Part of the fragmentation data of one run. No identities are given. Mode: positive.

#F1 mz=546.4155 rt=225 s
165.092|1.00
546.413|0.66
429.379|0.26
433.234|0.08
427.300|0.04
486.268|0.03
139.144|0.02
385.256|0.02

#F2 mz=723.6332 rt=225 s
365.323|1.00
723.635|0.33
397.291|0.07
364.319|0.02

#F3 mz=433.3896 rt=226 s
416.213|1.00
323.230|0.74
336.312|0.58
416.262|0.42
373.082|0.40
89.063|0.32
398.323|0.31
373.054|0.30
415.370|0.28
119.088|0.26
159.074|0.20
359.107|0.15
336.330|0.14
223.053|0.12
215.150|0.12
151.073|0.10
135.082|0.05

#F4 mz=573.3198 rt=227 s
573.326|1.00
161.132|0.58
513.349|0.15
119.087|0.15
133.099|0.15
295.223|0.10
397.204|0.10
263.131|0.09
555.431|0.07
411.172|0.05
409.034|0.05
397.271|0.05
439.254|0.03
364.859|0.03
275.191|0.03
512.967|0.02
121.102|0.02
463.392|0.02
408.903|0.02
404.982|0.02
305.187|0.01

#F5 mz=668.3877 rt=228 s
651.358|1.00
668.392|0.19
595.292|0.14
237.165|0.13
353.184|0.09
415.212|0.05
413.199|0.05
297.125|0.04
133.066|0.03
539.247|0.02
119.085|0.02

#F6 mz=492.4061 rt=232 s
102.128|1.00
492.401|0.28
475.294|0.27
363.171|0.18
307.110|0.07
419.226|0.06
60.084|0.05
251.046|0.04
419.244|0.03
391.302|0.02

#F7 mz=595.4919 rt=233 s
280.244|1.00
560.477|0.91
279.229|0.60
542.456|0.37
217.157|0.23
279.250|0.20
578.364|0.16
83.086|0.11
177.091|0.11
100.123|0.07

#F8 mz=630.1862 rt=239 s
373.099|1.00
357.070|0.84
630.191|0.80
355.070|0.52
371.100|0.52
356.070|0.36
372.100|0.35
447.121|0.31
431.086|0.23
223.064|0.22
281.052|0.18
225.061|0.17
283.049|0.14
266.998|0.14
343.012|0.13
446.117|0.12
445.119|0.11
224.063|0.11
341.024|0.10
268.003|0.10
429.089|0.09
299.076|0.08
595.143|0.08
268.997|0.08
342.014|0.08
595.166|0.07
285.007|0.07
361.025|0.06
287.006|0.06
297.082|0.06
268.973|0.06
613.161|0.05
207.031|0.05
241.073|0.05
298.085|0.05
391.112|0.04

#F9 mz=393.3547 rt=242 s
149.023|1.00
150.026|0.98
151.028|0.53
393.356|0.30
167.035|0.15
168.035|0.13
71.087|0.09
280.161|0.06
169.036|0.06
281.170|0.06
113.135|0.06
57.074|0.05
121.030|0.04
279.156|0.04
72.091|0.03
263.168|0.03

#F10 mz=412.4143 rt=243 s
88.113|1.00
395.385|0.12
395.295|0.09
395.232|0.07
149.021|0.06
395.270|0.05
395.402|0.05
377.195|0.04
152.028|0.04
151.031|0.04
181.125|0.03
121.035|0.03
150.029|0.02

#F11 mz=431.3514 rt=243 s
431.353|1.00
298.280|0.73
297.278|0.28
174.149|0.20
167.072|0.20
175.152|0.11
165.091|0.09
71.085|0.08
282.991|0.08
326.920|0.07
177.085|0.07
385.355|0.05
207.104|0.04
67.052|0.04
57.068|0.04
88.113|0.02
187.915|0.02
156.136|0.02

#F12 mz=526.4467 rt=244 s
88.112|1.00
327.198|0.34
509.398|0.20
413.258|0.14
473.308|0.10
429.301|0.09
136.064|0.09
133.087|0.09
327.206|0.08
491.398|0.05
95.094|0.04

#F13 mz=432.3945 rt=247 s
432.394|1.00
415.210|0.26
415.263|0.15
135.080|0.13
174.150|0.12
119.085|0.11
299.283|0.11
415.320|0.05
263.244|0.04
176.150|0.04
281.244|0.03
415.356|0.03
175.153|0.03
271.191|0.02
133.083|0.02
415.372|0.02
397.215|0.02
415.332|0.02
297.273|0.02
283.988|0.02
177.109|0.02
129.057|0.02
163.151|0.01
71.086|0.01
298.279|0.01
85.103|0.01
81.072|0.01
123.116|0.01
397.333|0.01
117.072|0.01
309.182|0.01
89.060|0.01

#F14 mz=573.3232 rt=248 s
573.319|1.00
161.132|0.31
133.102|0.15
119.084|0.15
439.250|0.04
263.136|0.03
263.123|0.03
556.319|0.02
397.214|0.02
175.111|0.02
319.154|0.02
133.069|0.02
121.098|0.02
105.074|0.01

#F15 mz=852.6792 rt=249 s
462.395|1.00
444.384|0.51
427.346|0.07
834.537|0.06
445.364|0.03
166.085|0.03
816.575|0.02
442.979|0.02

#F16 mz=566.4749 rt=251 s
369.351|1.00
566.477|0.30
88.113|0.14
147.116|0.04
479.378|0.03
259.242|0.03
175.149|0.03
243.209|0.03
161.131|0.02
549.449|0.02
229.195|0.02

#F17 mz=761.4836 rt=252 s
761.484|1.00
219.174|0.80
744.457|0.10
179.107|0.06
701.404|0.04
688.401|0.03
184.073|0.03
632.333|0.02
203.143|0.02

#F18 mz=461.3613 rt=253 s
461.363|1.00
419.346|0.16
419.371|0.13
401.235|0.13
415.210|0.10
443.286|0.05
177.095|0.04
401.338|0.04
401.177|0.04
214.958|0.04
121.105|0.03
179.064|0.03
173.096|0.02
69.045|0.02
443.338|0.01
358.994|0.01
252.902|0.01
234.934|0.01
71.092|0.01

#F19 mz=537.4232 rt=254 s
537.426|1.00
520.143|0.18
59.063|0.16
416.046|0.15
429.360|0.14
281.045|0.14
417.155|0.14
519.423|0.12
450.401|0.11
435.290|0.10
195.044|0.09
477.174|0.08
417.289|0.07
450.428|0.06
375.293|0.05
373.119|0.05
282.051|0.04
477.294|0.04
477.319|0.04
451.310|0.04
432.992|0.04
429.405|0.04
400.042|0.04
252.949|0.03
433.261|0.03
417.174|0.02
372.942|0.02
157.030|0.02
88.110|0.02
337.216|0.02
372.929|0.02
282.037|0.02
282.099|0.02
217.120|0.02
520.442|0.01
504.103|0.01

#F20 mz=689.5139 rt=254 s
184.073|1.00
653.409|0.10
525.199|0.08
671.520|0.07
299.111|0.07
509.236|0.07
647.211|0.06
629.253|0.06
597.413|0.05
672.444|0.04
672.463|0.04
603.221|0.04
597.391|0.04
509.262|0.04
252.228|0.04
125.001|0.03
507.657|0.02

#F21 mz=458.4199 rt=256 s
398.294|1.00
88.113|0.83
286.172|0.29
285.168|0.17
440.355|0.14
416.295|0.14
397.303|0.14
173.039|0.13
155.032|0.11
416.320|0.10
441.285|0.04
441.359|0.04
398.265|0.04
353.972|0.04
157.100|0.02
441.322|0.02

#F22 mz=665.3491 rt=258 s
665.350|1.00
237.160|0.22
119.086|0.19
133.064|0.16
411.184|0.12
545.272|0.09
279.127|0.08
315.135|0.06
603.428|0.05
545.231|0.05
235.155|0.04
307.118|0.03
603.236|0.03
235.144|0.03
413.199|0.03
270.132|0.02
251.140|0.02
184.076|0.02
59.053|0.01
441.176|0.01
173.148|0.01

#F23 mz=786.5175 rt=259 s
786.514|1.00
184.073|0.10
59.063|0.09
768.548|0.05
379.211|0.04
752.491|0.03
396.244|0.03
768.482|0.03
149.026|0.02
751.556|0.01
726.420|0.01
726.506|0.01
648.706|0.01
501.191|0.01
394.323|0.01
185.073|0.01
396.294|0.01

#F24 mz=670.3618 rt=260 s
653.336|1.00
447.169|0.51
391.106|0.10
670.358|0.07
610.415|0.03
383.197|0.03
417.156|0.02
611.428|0.02

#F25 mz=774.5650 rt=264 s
774.556|1.00
756.552|0.80
184.074|0.23

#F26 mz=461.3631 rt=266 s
419.347|1.00
461.357|0.80
443.352|0.58
177.053|0.30
149.058|0.15
179.071|0.09
233.115|0.09
425.345|0.08
280.924|0.08
195.061|0.07
252.942|0.06
139.038|0.06
443.241|0.05
443.327|0.05
423.234|0.05
398.309|0.05
371.189|0.05
234.933|0.05
219.090|0.04
177.067|0.04
383.339|0.03
358.929|0.03
358.993|0.03
177.085|0.03
155.075|0.03
153.057|0.03
251.107|0.03
441.940|0.02
419.376|0.02
401.182|0.02
387.327|0.02
384.178|0.02
372.958|0.02
370.232|0.02
327.229|0.02
143.090|0.02

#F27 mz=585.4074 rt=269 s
585.408|1.00
195.036|0.13
95.089|0.02

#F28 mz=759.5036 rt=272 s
219.174|1.00
759.499|0.92
184.073|0.68
653.373|0.17
742.486|0.14
673.399|0.12
741.543|0.11
185.074|0.11
742.457|0.09
177.128|0.09
504.115|0.08
699.427|0.08
430.093|0.07
655.372|0.07
697.305|0.06
429.082|0.06
671.286|0.06
637.118|0.06
282.050|0.06
203.141|0.05
697.229|0.04
697.378|0.04
678.496|0.04
425.361|0.04
355.067|0.03
342.023|0.03
741.479|0.03
504.092|0.03
503.126|0.03
177.111|0.02

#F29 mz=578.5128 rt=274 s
561.476|1.00
578.521|0.77
543.484|0.58
522.109|0.39
518.316|0.36
481.087|0.27
534.435|0.24
534.458|0.21
360.320|0.17
561.503|0.17
561.400|0.08
527.239|0.08
525.461|0.08
249.226|0.06
437.399|0.04
377.344|0.03
171.133|0.02

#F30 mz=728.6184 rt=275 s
391.284|1.00
149.024|0.36
279.160|0.16
167.033|0.13
261.151|0.05
298.114|0.04
113.135|0.04

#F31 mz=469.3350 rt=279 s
203.027|1.00
283.211|0.75
203.040|0.47

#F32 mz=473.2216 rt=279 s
417.160|1.00
473.222|0.43
147.020|0.13
361.097|0.11
147.116|0.05
305.034|0.05
229.003|0.05
165.032|0.04
335.178|0.04
210.990|0.03

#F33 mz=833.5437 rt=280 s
833.541|1.00
417.158|0.49
592.268|0.13
704.392|0.08
219.172|0.08
648.326|0.08
816.518|0.04
498.223|0.03
486.231|0.03
524.274|0.02
163.112|0.02
184.072|0.02
789.353|0.02
773.458|0.02
687.380|0.02
686.372|0.01
356.075|0.01
704.419|0.01
335.175|0.01
773.387|0.01
760.450|0.01
220.172|0.01
213.096|0.01
217.163|0.01
443.235|0.01

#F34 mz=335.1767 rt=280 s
335.178|1.00
271.208|0.46
149.023|0.27
256.968|0.23
283.140|0.13
279.110|0.13
243.174|0.12
57.073|0.09
256.953|0.06
159.077|0.06
215.141|0.03

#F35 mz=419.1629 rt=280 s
419.164|1.00
363.099|0.12
307.044|0.11
306.028|0.11
149.022|0.08
215.140|0.06
341.176|0.06
147.117|0.05
279.114|0.04

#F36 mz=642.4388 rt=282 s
625.323|1.00
509.182|0.24
621.316|0.16
513.205|0.15
569.256|0.14
453.120|0.14
625.402|0.11
568.249|0.08
336.185|0.06
624.317|0.06
512.205|0.05
335.178|0.05
279.109|0.05
512.187|0.05
271.211|0.05
223.051|0.05
397.054|0.04
565.233|0.04
456.131|0.04
457.121|0.04
433.162|0.04
565.251|0.04
119.086|0.03
337.183|0.03
215.143|0.02
567.250|0.02

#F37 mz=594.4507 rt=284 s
594.458|1.00
397.382|0.83
184.072|0.11
104.108|0.07
147.120|0.05
443.316|0.04
257.220|0.03
576.429|0.03
243.209|0.02
301.293|0.02
499.095|0.02
261.261|0.02
161.142|0.02
215.179|0.02
203.179|0.02

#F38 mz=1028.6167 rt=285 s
621.310|1.00
638.337|0.34
1028.611|0.10
565.248|0.08
509.185|0.05
391.284|0.02

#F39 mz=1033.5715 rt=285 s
1033.567|1.00
643.290|0.69
413.263|0.44
621.314|0.07
989.411|0.06
621.343|0.05
565.237|0.03
1011.429|0.03

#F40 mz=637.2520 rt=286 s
621.307|1.00
509.190|0.26
565.248|0.20
335.177|0.09
433.157|0.04
271.214|0.03
621.356|0.03

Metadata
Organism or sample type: Homo sapiens
Time: visit 1
Clinical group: metabolic syndrome
Material: plasma
Title: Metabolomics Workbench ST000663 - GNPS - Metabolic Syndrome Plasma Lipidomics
